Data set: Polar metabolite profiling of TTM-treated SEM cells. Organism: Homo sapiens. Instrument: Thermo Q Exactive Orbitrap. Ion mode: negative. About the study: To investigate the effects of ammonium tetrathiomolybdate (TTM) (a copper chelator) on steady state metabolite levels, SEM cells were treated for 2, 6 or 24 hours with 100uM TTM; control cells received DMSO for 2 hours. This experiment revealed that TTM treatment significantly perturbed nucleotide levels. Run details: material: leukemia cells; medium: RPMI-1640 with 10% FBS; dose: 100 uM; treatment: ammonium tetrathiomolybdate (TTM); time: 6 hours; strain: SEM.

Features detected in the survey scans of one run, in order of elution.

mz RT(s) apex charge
132.019 454 4.7e5 -
328.036 454 4.2e5 -
135.945 454 4.1e5 -
272.077 454 4.1e5 -
130.019 454 4.0e5 -
181.014 454 4.0e5 -
137.024 454 3.6e5 -
139.040 454 3.3e5 -
290.057 454 2.4e5 -
309.082 456 2.2e6 -
322.058 456 1.1e6 -
331.047 456 8.5e5 -
375.073 456 7.3e5 -
95.980 456 7.0e5 -
84.009 456 6.2e5 -
220.046 456 4.9e5 -
318.082 456 4.4e5 -
295.056 456 4.1e5 -
392.100 456 4.1e5 -
198.040 456 4.0e5 -
286.056 456 3.9e5 -
139.003 456 3.6e5 -
200.028 456 3.5e5 -
157.050 456 3.4e5 -
256.046 456 3.3e5 -
200.037 456 2.7e5 -
318.063 456 2.7e5 -
232.082 456 2.7e5 -
415.068 456 2.7e5 -
234.061 457 2.8e6 -
323.062 457 2.7e6 -
301.056 457 2.2e6 -
262.056 457 2.0e6 -
377.053 457 1.9e6 -
206.030 457 1.5e6 -
204.051 457 1.2e6 -
260.058 457 1.2e6 -
391.079 457 1.0e6 -
232.063 457 1.0e6 -
347.062 457 9.1e5 -
170.009 457 8.6e5 -
276.053 457 8.3e5 -
406.079 457 7.5e5 -
276.072 457 6.2e5 -
375.056 457 5.5e5 -
320.068 457 5.5e5 -
376.069 457 5.3e5 -
389.053 457 4.9e5 -
378.084 457 4.6e5 -
377.089 457 4.0e5 -
144.030 457 3.9e5 -
416.064 457 3.7e5 -
199.072 457 3.4e5 -
259.061 457 2.8e5 -
179.035 457 2.6e5 -
154.014 458 3.7e6 -
407.063 458 2.5e6 1
303.051 458 2.2e6 -
182.045 458 1.9e6 -
110.024 458 1.4e6 -
86.025 458 1.1e6 -
389.073 458 1.0e6 -
197.009 458 1.0e6 -
393.067 458 5.5e5 -
172.958 458 4.8e5 -
401.053 458 4.7e5 -
140.035 458 4.7e5 -
167.993 458 4.2e5 -
123.008 458 4.1e5 -
274.056 458 4.0e5 -
200.104 458 3.9e5 -
313.056 458 3.3e5 -
191.032 458 3.0e5 -
338.018 458 2.5e5 -
321.063 459 1.7e6 -
272.088 459 1.5e6 -
449.074 459 1.5e6 -
293.068 459 1.4e6 -
274.024 459 1.3e6 -
151.996 459 1.1e6 -
406.067 459 9.3e5 -
265.002 459 8.0e5 -
164.986 459 6.9e5 -
222.991 459 6.7e5 -
270.007 459 6.4e5 -
270.061 459 4.5e5 -
322.085 459 4.2e5 -
191.024 459 4.0e5 -
154.942 459 2.9e5 -
363.996 459 2.9e5 -
273.024 459 2.8e5 -
359.062 460 1.7e6 -
191.056 460 1.4e6 -
359.042 460 9.3e5 -
408.095 460 9.0e5 -
616.086 460 8.8e5 -
173.045 460 8.2e5 -
485.125 460 7.8e5 -
304.035 460 7.2e5 -
363.056 460 7.0e5 -
216.051 460 6.6e5 -
423.094 460 6.4e5 -
348.074 460 5.6e5 -
91.022 460 5.5e5 -
324.065 460 5.4e5 -
284.015 460 5.0e5 -
233.066 460 5.0e5 -
190.027 460 4.6e5 -
330.083 460 4.0e5 -
426.954 460 3.7e5 -
195.030 460 3.6e5 -
289.036 460 3.3e5 -
217.035 461 3.6e6 -
175.024 461 1.0e6 -
323.078 461 9.3e5 -
113.024 461 8.4e5 -
304.072 461 8.0e5 -
399.089 461 7.9e5 -
458.901 461 5.7e5 -
306.071 461 4.8e5 -
433.098 461 3.6e5 -
263.077 461 3.5e5 -
262.073 461 3.1e5 -
310.085 461 2.8e5 -
594.090 461 2.8e5 -
295.066 463 1.5e6 -
361.058 463 9.6e5 -
314.088 463 8.3e5 -
294.082 463 6.3e5 -
298.056 463 6.0e5 -
315.052 463 5.8e5 -
334.083 463 5.4e5 -
243.050 463 5.4e5 -
257.030 463 4.2e5 -
166.998 463 4.0e5 -
351.092 463 3.3e5 -
118.005 463 2.9e5 -
122.085 463 2.3e5 -
334.058 464 3.6e6 -
335.078 464 3.5e6 -
321.082 464 2.2e6 -
360.990 464 1.3e6 -
333.062 464 1.0e6 -
273.061 464 8.6e5 -
349.058 464 8.6e5 -
405.084 464 7.9e5 -
350.053 464 7.8e5 -
183.030 464 5.9e5 -
352.068 464 5.5e5 -
132.038 464 5.4e5 -
348.055 464 5.4e5 -
126.019 464 5.0e5 -
243.061 464 4.9e5 -
285.024 464 4.4e5 -
129.056 464 4.0e5 -
360.093 464 3.5e5 -
111.020 464 3.5e5 -
200.056 464 3.0e5 -
158.046 464 3.0e5 -
187.097 464 2.9e5 -
453.104 464 2.7e5 -
351.073 465 1.1e6 -
362.053 465 1.1e6 -
327.019 465 8.5e5 -
287.052 465 8.1e5 -
100.040 465 8.0e5 -
391.068 465 7.0e5 -
435.094 465 5.8e5 -
424.972 465 5.0e5 -
421.078 465 4.8e5 -
290.088 465 4.3e5 -
264.044 465 4.1e5 -
162.012 465 3.7e5 -
493.099 465 3.6e5 -
302.051 466 6.0e5 -
153.019 466 5.5e5 -
239.003 466 5.2e5 -
395.063 466 4.9e5 -
112.985 466 4.7e5 -
96.977 466 4.5e5 -
393.104 466 3.0e5 -
363.074 467 1.3e6 -
437.074 467 9.7e5 -
345.063 467 6.1e5 -
89.007 467 4.8e5 -
401.039 467 4.5e5 -
379.069 468 1.3e6 -
393.083 468 1.3e6 -
333.027 468 1.1e6 -
364.068 468 1.0e6 -
376.049 468 9.9e5 -
185.968 468 9.7e5 -
465.068 468 9.6e5 -
435.058 468 7.0e5 -
409.079 468 6.7e5 -
359.079 468 5.7e5 -
155.035 468 5.0e5 -
218.066 468 4.9e5 -
166.014 468 4.7e5 -
463.089 468 4.5e5 -
302.087 468 4.0e5 -
451.089 468 3.8e5 -
185.986 468 2.9e5 -
386.094 469 9.1e5 -
160.025 469 5.8e5 -
292.075 469 5.8e5 -
266.998 469 4.2e5 -
316.067 469 3.5e5 -
479.084 469 3.4e5 -
165.019 471 7.1e5 -
279.072 471 4.0e5 -
145.050 471 3.6e5 -
365.072 472 9.4e5 -
344.078 472 7.2e5 -
325.041 472 5.7e5 -
138.968 472 4.8e5 -
143.071 472 4.1e5 -
85.029 472 4.1e5 -
315.063 473 1.4e6 -
312.000 473 1.0e6 -
164.038 473 9.1e5 -
363.037 473 7.7e5 -
350.080 473 7.4e5 -
145.014 473 7.4e5 -
224.020 473 6.6e5 -
241.035 473 5.4e5 -
303.035 473 5.4e5 -
87.045 473 4.9e5 -
212.056 473 4.8e5 -
352.056 473 3.8e5 -
372.073 474 1.4e6 -
290.056 474 1.0e6 -
403.555 474 7.8e5 -
81.046 474 6.4e5 -
171.102 474 6.0e5 -
102.019 474 4.4e5 -
137.024 474 3.8e5 -
217.016 474 3.3e5 -
219.050 475 3.7e6 -
446.990 475 3.0e6 -
457.028 475 1.8e6 -
429.033 475 1.7e6 -
353.052 475 1.5e6 -
399.023 475 1.4e6 -
247.026 475 1.4e6 -
153.030 475 1.3e6 -
388.984 475 1.2e6 -
232.051 475 9.6e5 -
404.986 475 9.4e5 -
247.063 475 8.3e5 -
367.069 475 7.6e5 -
236.077 475 7.4e5 -
325.057 475 7.2e5 -
328.013 475 5.1e5 -
121.040 475 3.9e5 -
345.074 476 2.3e6 1
293.068 476 1.6e6 -
375.084 476 1.6e6 -
515.033 476 9.0e5 -
115.003 476 6.1e5 -
371.028 477 3.5e6 -
109.040 477 2.2e6 -
166.032 477 6.4e5 -
184.025 479 1.1e6 -
133.014 479 9.1e5 -
246.061 479 7.8e5 -
409.098 479 6.0e5 -
272.041 479 5.3e5 -
418.995 480 2.3e6 -
203.055 480 1.4e6 -
262.061 480 1.0e6 -
203.036 480 7.0e5 -
487.039 481 3.5e6 -
367.099 481 3.1e6 -
353.018 481 1.6e6 -
394.008 481 7.2e5 -
211.001 482 2.3e6 -
489.055 482 1.8e6 -
135.020 483 3.6e6 -
87.009 483 2.8e6 -
351.054 483 2.2e6 -
71.014 484 3.2e6 -
337.088 484 3.0e6 -
91.731 484 1.1e6 -
461.060 486 2.7e6 -
401.038 486 1.4e6 -
316.990 487 3.6e6 -
101.004 487 1.1e6 -
206.067 487 1.1e6 -
346.117 487 8.9e5 -
135.042 489 3.5e6 -
321.044 489 2.7e6 -
318.082 489 1.3e6 -
145.014 490 2.0e6 -
118.014 491 3.1e6 -
163.019 491 2.2e6 -
295.055 492 1.3e6 -
266.030 492 1.2e6 -
278.040 492 9.8e5 -
244.046 494 2.9e6 -
309.053 494 1.6e6 -
202.035 494 1.6e6 -
393.078 494 1.5e6 -
153.030 494 1.1e6 -
285.025 494 6.8e5 -
83.014 494 5.7e5 -
219.031 495 2.4e6 -
369.013 495 1.9e6 -
189.051 495 1.6e6 -
212.056 495 1.2e6 -
418.995 495 1.0e6 -
76.012 495 5.7e5 -
367.087 495 5.5e5 -
262.056 496 1.2e6 -
135.049 496 1.0e6 -
136.862 496 9.1e5 -
249.048 496 5.8e5 -
357.067 497 3.7e6 1
307.065 497 2.0e6 -
183.006 497 1.4e6 -
356.055 497 1.1e6 -
134.894 498 1.9e6 -
405.028 498 1.0e6 -
192.988 498 9.4e5 -
136.891 498 8.1e5 -
377.033 498 8.1e5 -
232.046 498 5.9e5 -
366.056 499 1.4e6 -
161.026 499 1.2e6 -
485.077 499 9.8e5 -
306.082 499 7.5e5 -
493.063 499 4.3e5 -
219.051 500 2.5e6 -
586.991 500 2.4e6 -
277.037 500 2.3e6 -
305.032 500 2.2e6 -
283.012 500 2.0e6 -
135.072 500 1.8e6 -
390.036 500 1.6e6 -
164.836 500 1.4e6 -
351.002 500 1.2e6 -
309.053 500 1.1e6 -
201.802 500 1.0e6 -
119.035 500 1.0e6 -
385.062 500 8.9e5 -
407.063 500 8.1e5 -
251.046 500 7.2e5 -
162.040 500 6.2e5 -
393.047 500 6.1e5 -
300.064 500 5.4e5 -
258.061 500 4.9e5 -
132.868 502 2.6e6 -
362.041 502 2.1e6 -
134.865 502 1.9e6 -
302.051 502 8.4e5 -
273.072 502 7.1e5 -
213.981 503 1.2e6 -
546.956 503 8.5e5 -
210.040 503 7.7e5 -
299.040 503 6.2e5 -
423.077 503 5.8e5 -
73.029 503 5.1e5 -
116.035 503 3.7e5 -
135.945 503 3.6e5 -
170.046 504 1.3e6 -
139.040 504 8.3e5 -
171.102 504 7.9e5 -
217.082 505 2.1e6 -
264.072 505 2.1e6 -
112.985 505 1.5e6 -
160.025 505 1.3e6 -
446.990 505 4.9e5 -
225.040 505 3.3e5 -
228.051 506 5.4e5 -
88.988 506 4.9e5 -
202.043 506 4.6e5 -
236.077 507 1.6e6 -
239.003 507 9.1e5 -
304.067 507 4.9e5 -
218.067 507 4.6e5 -
341.051 507 3.8e5 -
215.032 507 3.6e5 -
251.077 507 2.8e5 -
375.073 509 6.2e5 -
563.045 509 5.9e5 -
371.083 509 4.9e5 -
290.088 509 4.0e5 -
96.977 509 3.6e5 -
103.040 509 2.2e5 -
220.046 510 2.7e6 -
145.050 510 5.8e5 -
109.040 510 5.4e5 -
309.053 511 1.0e6 -
379.069 511 1.0e6 -
248.077 511 7.1e5 -
308.098 511 6.3e5 -
171.066 511 4.2e5 -
323.079 511 3.6e5 -
437.074 512 3.1e6 -
351.073 512 2.1e6 -
